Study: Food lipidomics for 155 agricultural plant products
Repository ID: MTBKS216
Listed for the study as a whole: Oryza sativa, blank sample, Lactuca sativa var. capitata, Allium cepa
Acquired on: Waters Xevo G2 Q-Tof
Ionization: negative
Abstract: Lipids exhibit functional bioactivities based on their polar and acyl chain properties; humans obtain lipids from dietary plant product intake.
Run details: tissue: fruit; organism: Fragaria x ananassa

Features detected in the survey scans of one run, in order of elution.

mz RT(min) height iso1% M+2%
695.459 12.80 2.2e2 - -
187.863 12.80 1.9e2 - -
324.711 12.81 2.8e2 - -
168.890 12.81 1.5e2 - -
189.861 12.81 1.4e2 - -
671.467 12.81 3.9e2 31 -
146.968 12.81 3.7e2 - -
669.441 12.81 2.0e2 - -
259.819 12.81 1.1e2 - -
324.718 12.82 2.0e2 - -
219.844 12.83 4.0e2 - -
322.713 12.83 4.1e2 - -
121.041 12.84 2.2e2 - -
156.057 12.84 1.4e2 - -
100.932 12.84 3.2e2 - -
107.026 12.84 2.0e2 - -
100.936 12.85 3.0e2 - -
158.973 12.86 4.0e2 - -
187.940 12.86 2.9e2 - -
318.719 12.87 2.0e2 - -
299.206 12.87 1.6e2 - -
142.880 12.88 4.6e2 - -
221.846 12.88 3.0e2 - -
174.956 12.88 2.9e2 - -
297.867 12.88 1.3e2 - -
167.879 12.88 9.6e1 - -
160.843 12.88 1.9e2 - -
322.713 12.89 4.6e2 - -
148.053 12.89 1.5e2 - -
693.435 12.89 1.3e2 - -
182.835 12.90 1.6e2 - -
695.457 12.90 2.6e2 - -
106.037 12.91 1.8e2 - -
320.714 12.92 4.2e2 - -
324.716 12.92 2.0e2 - -
221.842 12.92 4.8e2 - -
158.974 12.92 2.8e2 - -
322.718 12.93 4.3e2 - -
130.041 12.93 1.4e2 - -
119.024 12.94 9.0e1 - -
110.033 12.95 1.4e2 - -
107.024 12.95 1.0e2 - -
133.013 12.96 3.9e2 - -
100.933 12.96 2.6e2 - -
324.711 12.96 2.4e2 - -
695.470 12.96 2.2e2 - -
162.838 12.96 2.1e2 - -
160.840 12.96 1.9e2 - -
320.717 12.97 4.4e2 - -
158.977 12.97 2.0e2 - -
144.878 12.97 2.0e2 - -
174.955 12.98 3.8e2 - -
671.458 12.98 2.5e2 - -
146.965 12.99 3.5e2 - -
100.930 12.99 3.2e2 - -
106.042 12.99 2.6e2 - -
130.963 12.99 2.0e2 - -
142.882 13.00 2.6e2 - -
158.973 13.01 1.5e2 - -
122.036 13.01 2.4e2 - -
189.858 13.02 1.8e2 - -
322.712 13.02 4.5e2 - -
219.842 13.02 3.4e2 - -
100.935 13.03 3.2e2 - -
130.969 13.03 2.5e2 - -
148.049 13.03 2.4e2 - -
146.963 13.04 4.1e2 - -
324.720 13.04 2.0e2 - -
142.886 13.04 1.8e2 - -
144.880 13.04 4.9e2 - -
671.463 13.04 1.3e2 - -
320.706 13.05 2.2e2 - -
158.976 13.05 1.3e2 - -
257.818 13.05 3.5e2 - -
189.861 13.06 1.8e2 - -
160.840 13.06 1.8e2 - -
130.963 13.06 2.4e2 - -
669.456 13.06 2.1e2 - -
146.970 13.07 1.3e2 - -
146.959 13.07 1.1e2 - -
162.839 13.08 2.0e2 - -
320.721 13.08 4.6e2 - -
221.845 13.08 4.5e2 - -
123.055 13.08 1.4e2 - -
146.964 13.09 3.5e2 - -
144.879 13.09 1.7e2 - -
189.861 13.10 3.9e2 - -
324.715 13.10 2.4e2 - -
121.041 13.10 1.6e2 - -
187.863 13.10 3.5e2 - -
123.052 13.11 1.8e2 - -
123.059 13.11 1.5e2 - -
187.859 13.12 2.6e2 - -
188.970 13.12 1.2e2 - -
137.010 13.12 1.6e2 - -
304.918 13.14 2.2e2 - -
167.881 13.15 1.5e2 - -
221.844 13.15 4.0e2 - -
695.465 13.15 1.6e2 - -
146.964 13.16 4.0e2 - -
133.017 13.16 3.4e2 - -
182.838 13.16 2.3e2 - -
320.712 13.16 3.4e2 - -
144.880 13.17 1.5e2 - -
100.934 13.17 1.3e2 - -
318.720 13.17 1.2e2 - -
189.857 13.18 1.7e2 - -
180.921 13.18 1.6e2 - -
324.719 13.18 2.3e2 - -
137.036 13.18 1.2e2 - -
187.862 13.19 3.8e2 - -
133.011 13.19 2.6e2 - -
197.809 13.20 1.4e2 - -
146.966 13.20 2.6e2 - -
109.039 13.21 5.0e2 - -
182.835 13.21 1.5e2 - -
134.863 13.21 3.6e2 - -
132.866 13.22 2.8e2 - -
123.058 13.22 1.6e2 - -
106.040 13.22 1.3e2 - -
134.037 13.22 1.2e2 - -
121.036 13.22 1.1e2 - -
189.853 13.22 2.5e2 - -
132.869 13.22 2.4e2 - -
144.879 13.23 1.4e2 - -
115.001 13.23 1.2e2 - -
134.867 13.24 2.0e2 - -
160.842 13.24 2.3e2 - -
142.883 13.25 2.6e2 - -
146.961 13.25 3.1e2 - -
134.033 13.25 2.6e2 - -
162.840 13.26 2.7e2 - -
133.039 13.26 2.8e2 - -
180.926 13.26 1.4e2 - -
187.860 13.27 3.0e2 - -
106.040 13.27 1.4e2 - -
322.718 13.28 4.1e2 - -
257.816 13.28 1.2e2 - -
121.041 13.28 1.6e2 - -
178.979 13.28 1.5e2 - -
107.022 13.29 1.2e2 - -
130.039 13.30 9.2e1 - -
132.869 13.31 3.9e2 - -
320.717 13.31 3.6e2 - -
182.920 13.31 2.0e2 - -
221.845 13.31 3.2e2 - -
219.840 13.31 4.2e2 - -
174.959 13.32 3.1e2 - -
182.838 13.32 2.1e2 - -
219.846 13.32 5.0e2 - -
143.868 13.33 1.3e2 - -
109.045 13.33 4.2e2 - -
148.052 13.33 1.6e2 - -
210.947 13.33 1.5e2 - -
182.926 13.34 1.2e2 - -
255.824 13.34 1.6e2 - -
223.840 13.35 9.0e1 - -
109.037 13.35 3.2e2 - -
133.014 13.36 4.0e2 - -
180.921 13.36 2.2e2 - -
276.742 13.37 2.7e2 - -
146.967 13.37 2.0e2 - -
162.837 13.37 2.2e2 - -
144.881 13.38 3.2e2 - -
106.041 13.38 3.0e2 - -
137.005 13.38 1.1e2 - -
187.861 13.39 3.0e2 - -
195.817 13.39 2.4e2 - -
195.910 13.39 1.0e2 - -
320.719 13.39 5.0e2 - -
142.885 13.39 1.7e2 - -
144.885 13.40 2.4e2 - -
146.958 13.40 1.3e2 - -
199.806 13.40 1.2e2 - -
182.924 13.40 2.0e2 - -
168.890 13.41 1.3e2 - -
132.869 13.41 2.8e2 - -
187.858 13.42 2.8e2 - -
141.870 13.42 2.0e2 - -
160.842 13.43 1.9e2 - -
168.884 13.43 3.0e2 - -
162.986 13.43 1.3e2 - -
210.950 13.44 3.7e2 - -
122.036 13.44 1.4e2 - -
115.004 13.44 1.5e2 - -
197.810 13.44 2.9e2 - -
195.811 13.44 1.7e2 - -
191.022 13.44 1.6e2 - -
134.034 13.44 1.0e2 - -
221.840 13.45 4.3e2 - -
120.052 13.45 2.4e2 - -
160.847 13.46 2.5e2 - -
324.712 13.46 2.6e2 - -
148.048 13.46 1.9e2 - -
121.037 13.46 1.4e2 - -
320.716 13.46 3.7e2 - -
187.863 13.47 4.4e2 - -
132.867 13.47 4.2e2 - -
257.820 13.47 1.5e2 - -
132.864 13.48 2.0e2 - -
